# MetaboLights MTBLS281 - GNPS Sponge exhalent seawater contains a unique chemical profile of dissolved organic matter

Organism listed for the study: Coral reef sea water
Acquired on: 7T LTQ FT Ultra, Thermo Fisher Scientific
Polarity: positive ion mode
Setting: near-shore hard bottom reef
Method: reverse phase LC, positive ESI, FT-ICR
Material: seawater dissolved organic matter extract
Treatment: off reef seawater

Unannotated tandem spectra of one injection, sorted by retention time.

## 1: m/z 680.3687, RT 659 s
234.9649 <9>
279.0406 <10>
309.0064 <5>
323.1147 <20>
352.9503 <9>
367.0273 <10>
411.0664 <10>
455.2568 <7>
542.9899 <4>
560.9969 <9>
591.3121 <5>
605.2488 <4>
617.0740 <29>
618.1780 <7>
635.1654 <20>
636.2075 <12>
644.2657 <5>
645.0105 <6>
661.3073 <11>
662.2350 <52>
663.1633 <100>
670.5386 <6>

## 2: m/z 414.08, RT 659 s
186.0628 <7>
208.1401 <9>
226.0706 <9>
268.1162 <100>
286.1270 <33>
336.0211 <9>
354.0762 <17>
368.2312 <4>
369.2210 <3>
370.1247 <6>
378.2213 <5>
379.1711 <4>
395.0901 <11>
396.0276 <91>
397.0293 <12>

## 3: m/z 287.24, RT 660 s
124.9653 <13>
142.0444 <100>
214.1478 <13>
269.1553 <11>
270.0900 <5>

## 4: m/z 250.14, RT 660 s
122.0022 <5>
137.9678 <67>
180.0377 <4>
188.1328 <3>
190.2303 <5>
204.1114 <36>
205.0311 <4>
206.0631 <100>
208.0312 <5>
214.1406 <5>
222.1316 <6>
232.0373 <100>
232.9053 <5>

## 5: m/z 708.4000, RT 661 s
234.9048 <3>
546.7661 <4>
548.5524 <3>
562.5184 <3>
581.3002 <4>
601.0993 <4>
628.5527 <7>
636.3122 <3>
646.0414 <13>
646.8702 <5>
654.2963 <9>
655.2288 <7>
662.6045 <6>
663.3057 <6>
664.2743 <32>
665.4680 <5>
672.0715 <19>
673.2276 <6>
676.8627 <6>
690.1419 <100>
691.1296 <15>
692.9627 <3>

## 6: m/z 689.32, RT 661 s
356.1219 <3>
581.2904 <4>
627.0987 <5>
634.9161 <4>
643.1947 <8>
644.3343 <7>
645.2166 <16>
646.1389 <3>
652.4766 <5>
653.1143 <13>
654.0416 <5>
660.9685 <5>
670.2838 <31>
671.1857 <100>
672.1241 <18>
680.1934 <12>

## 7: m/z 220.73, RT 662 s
120.9847 <4>
137.1024 <5>
146.9856 <4>
159.0415 <3>
160.1657 <7>
161.0109 <8>
163.0564 <4>
164.0351 <6>
165.0369 <5>
174.0315 <8>
174.9876 <13>
176.0029 <8>
177.0172 <8>
178.1409 <13>
179.0990 <11>
188.1149 <4>
191.9991 <14>
193.1506 <16>
202.0390 <100>
202.9689 <76>
204.1670 <7>
205.1133 <6>

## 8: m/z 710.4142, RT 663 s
353.0722 <3>
411.1141 <4>
605.3976 <3>
648.2399 <7>
666.1487 <7>
674.0665 <8>
675.1067 <12>
692.2064 <43>
693.2077 <100>

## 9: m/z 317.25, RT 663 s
114.9661 <5>
115.9671 <21>
127.9994 <9>
130.0150 <7>
156.0022 <6>
158.0014 <100>
160.0256 <10>
225.0862 <5>
251.0759 <11>
257.2148 <42>
258.1333 <15>
271.1283 <5>
273.1312 <7>
281.0635 <3>
287.2581 <4>
299.1151 <39>
300.1341 <6>

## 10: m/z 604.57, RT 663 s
425.1634 <4>
458.2282 <3>
528.6390 <3>
530.0024 <4>
542.3246 <6>
542.9847 <4>
545.1616 <7>
551.0778 <4>
558.2483 <7>
560.1636 <20>
560.9980 <7>
568.1495 <22>
569.0551 <23>
572.1779 <5>
573.3234 <4>
576.2149 <4>
577.7007 <4>
583.0817 <4>
586.1419 <100>
587.1344 <63>
594.7383 <5>
595.6544 <12>

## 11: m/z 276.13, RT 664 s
176.0791 <25>
196.0194 <3>
201.0339 <3>
202.1557 <4>
215.1295 <5>
216.1126 <11>
220.1061 <6>
230.1078 <18>
231.0048 <9>
232.0702 <12>
240.0260 <4>
241.0753 <4>
243.9324 <4>
245.0943 <4>
248.2173 <5>
258.0887 <100>
259.0210 <7>

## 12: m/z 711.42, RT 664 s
486.4355 <5>
583.2183 <5>
625.9169 <4>
631.3002 <6>
632.3044 <9>
638.6385 <4>
649.2451 <9>
665.9916 <4>
667.0425 <16>
668.6173 <3>
675.2221 <25>
676.3060 <6>
680.8967 <3>
692.7557 <13>
693.2830 <85>
694.2448 <100>
702.0052 <14>
702.8381 <5>

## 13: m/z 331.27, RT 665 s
111.9944 <6>
146.0492 <9>
156.0840 <4>
169.0080 <10>
225.1734 <5>
239.2194 <8>
251.1527 <38>
257.2393 <100>
258.2032 <9>
268.2508 <8>
271.1322 <5>
275.1796 <38>
283.1671 <23>
285.1333 <9>
287.1324 <7>
288.1813 <3>
295.1581 <5>
299.1781 <3>
300.2707 <5>
303.0905 <3>
313.0468 <60>
314.0769 <31>

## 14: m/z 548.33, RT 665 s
420.2100 <6>
485.3028 <5>
486.1103 <5>
487.1585 <5>
494.3578 <4>
502.3450 <4>
503.1395 <5>
504.1908 <9>
505.1949 <4>
512.1802 <12>
513.2280 <9>
516.2183 <3>
529.3356 <5>
530.2006 <67>
531.1737 <100>
538.6911 <5>

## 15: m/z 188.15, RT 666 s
110.8607 <6>
114.8679 <5>
126.0047 <23>
128.0836 <15>
142.1112 <25>
146.0135 <21>
151.9111 <4>
155.9828 <8>
158.0799 <4>
160.0740 <20>
169.9111 <100>
171.0281 <59>
172.9828 <8>

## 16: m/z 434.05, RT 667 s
288.0533 <16>
372.2061 <3>
387.1674 <4>
388.0359 <4>
389.2376 <4>
390.1544 <7>
397.0526 <4>
398.1179 <5>
399.1160 <3>
415.1871 <29>
416.0556 <100>
417.1160 <5>

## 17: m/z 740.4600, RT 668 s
397.3226 <4>
679.1920 <5>
681.3013 <4>
696.3136 <7>
704.3802 <9>
722.2674 <40>
723.2239 <100>

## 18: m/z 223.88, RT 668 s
124.0894 <6>
149.0362 <5>
150.1234 <4>
162.9931 <22>
164.0579 <6>
164.9868 <18>
166.1528 <6>
167.1056 <7>
177.0715 <18>
178.0574 <17>
179.0857 <7>
180.1027 <7>
180.9908 <17>
181.9413 <9>
182.9716 <6>
187.0726 <7>
190.9540 <8>
194.9965 <10>
196.0921 <7>
204.9949 <100>
206.0233 <76>
207.0664 <18>

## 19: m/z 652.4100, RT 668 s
309.1872 <4>
474.2422 <3>
524.0246 <4>
554.0850 <3>
564.2246 <3>
590.2637 <13>
591.0886 <6>
592.3410 <6>
598.9718 <5>
606.1753 <4>
607.0667 <3>
608.1237 <20>
616.2790 <12>
616.9120 <10>
620.5728 <5>
626.2266 <4>
630.4135 <4>
634.0951 <100>
635.0887 <96>
635.6496 <6>
642.6040 <4>
643.4227 <10>

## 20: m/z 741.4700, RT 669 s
265.0136 <4>
309.1707 <3>
353.2203 <4>
635.2574 <3>
680.4329 <6>
705.1786 <6>
706.2371 <3>
723.1417 <84>
724.2977 <100>

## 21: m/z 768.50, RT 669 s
265.3131 <3>
485.2266 <5>
547.2823 <3>
658.4569 <3>
679.7760 <4>
688.4725 <4>
704.3976 <5>
706.2382 <5>
723.1884 <100>
724.1776 <23>
728.7897 <4>
732.1230 <9>
733.0975 <7>
746.1010 <5>
747.9875 <3>
750.1420 <81>
751.2250 <19>
756.6368 <5>
758.7948 <4>
759.4238 <3>

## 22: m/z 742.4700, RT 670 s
680.3483 <6>
681.2333 <4>
696.9528 <4>
698.3458 <3>
699.2202 <5>
706.0671 <11>
723.6631 <5>
724.2921 <100>
725.2320 <85>
733.3102 <6>

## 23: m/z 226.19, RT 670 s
71.9147 <5>
85.9377 <18>
113.0213 <5>
124.8831 <3>
137.0495 <4>
166.0961 <31>
167.1037 <9>
180.1068 <6>
184.0715 <100>
208.0264 <21>
209.1232 <47>

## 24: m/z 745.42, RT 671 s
573.6705 <4>
582.1776 <7>
595.5153 <6>
617.3682 <5>
683.4238 <4>
685.3889 <4>
686.0781 <4>
687.3638 <4>
691.1180 <7>
699.0983 <7>
700.4123 <5>
701.2840 <22>
701.9397 <5>
709.0039 <10>
709.8193 <11>
710.6730 <6>
723.4272 <7>
726.3646 <7>
727.2125 <100>
728.1664 <22>
736.5161 <5>

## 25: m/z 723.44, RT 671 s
265.0968 <5>
309.0931 <6>
485.1421 <6>
573.1324 <8>
587.1987 <5>
590.9857 <5>
607.3438 <4>
625.2031 <5>
635.3417 <5>
642.8841 <7>
651.3157 <6>
661.0480 <9>
673.7082 <5>
677.3298 <11>
679.2396 <22>
686.8254 <4>
687.3407 <8>
688.0831 <5>
691.1418 <5>
705.1146 <100>
706.2482 <23>
713.7433 <5>

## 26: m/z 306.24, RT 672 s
166.1208 <100>
288.1328 <12>
289.1165 <4>

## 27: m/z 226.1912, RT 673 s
71.9146 <17>
80.8797 <12>
85.9141 <16>
94.9217 <8>
96.0356 <7>
113.0056 <22>
113.9577 <8>
124.9780 <13>
137.1129 <9>
138.0702 <10>
166.0214 <40>
167.1176 <94>
168.0113 <24>
168.9248 <11>
181.0316 <9>
184.1306 <81>
185.1456 <88>
191.1396 <10>
199.0467 <14>
208.2560 <10>
209.1026 <100>
210.0635 <59>

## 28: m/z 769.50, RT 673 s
323.2352 <4>
560.9952 <4>
673.4058 <6>
688.5742 <5>
698.4985 <4>
707.1871 <7>
708.5564 <6>
711.9870 <7>
715.2293 <8>
715.8215 <4>
723.1921 <19>
724.2056 <47>
725.2933 <18>
730.2430 <5>
733.2428 <10>
737.1068 <4>
739.2021 <4>
751.2175 <100>
752.0233 <16>
756.4387 <4>
759.6287 <4>
760.1973 <9>

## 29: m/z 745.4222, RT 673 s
542.4509 <3>
666.1696 <3>
672.4034 <3>
684.4482 <5>
686.8633 <3>
692.4155 <6>
702.2803 <16>
706.6682 <5>
709.2152 <4>
710.2000 <11>
711.1378 <11>
714.5302 <4>
723.9200 <3>
727.7302 <13>
728.2339 <100>
729.3137 <6>
736.8269 <4>
737.8426 <6>

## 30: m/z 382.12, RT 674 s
336.0444 <13>
337.1566 <6>
338.0119 <10>
346.1849 <11>
347.0721 <4>
352.1782 <4>
354.1788 <6>
363.1895 <6>
364.0629 <100>
365.0282 <17>
373.1165 <30>
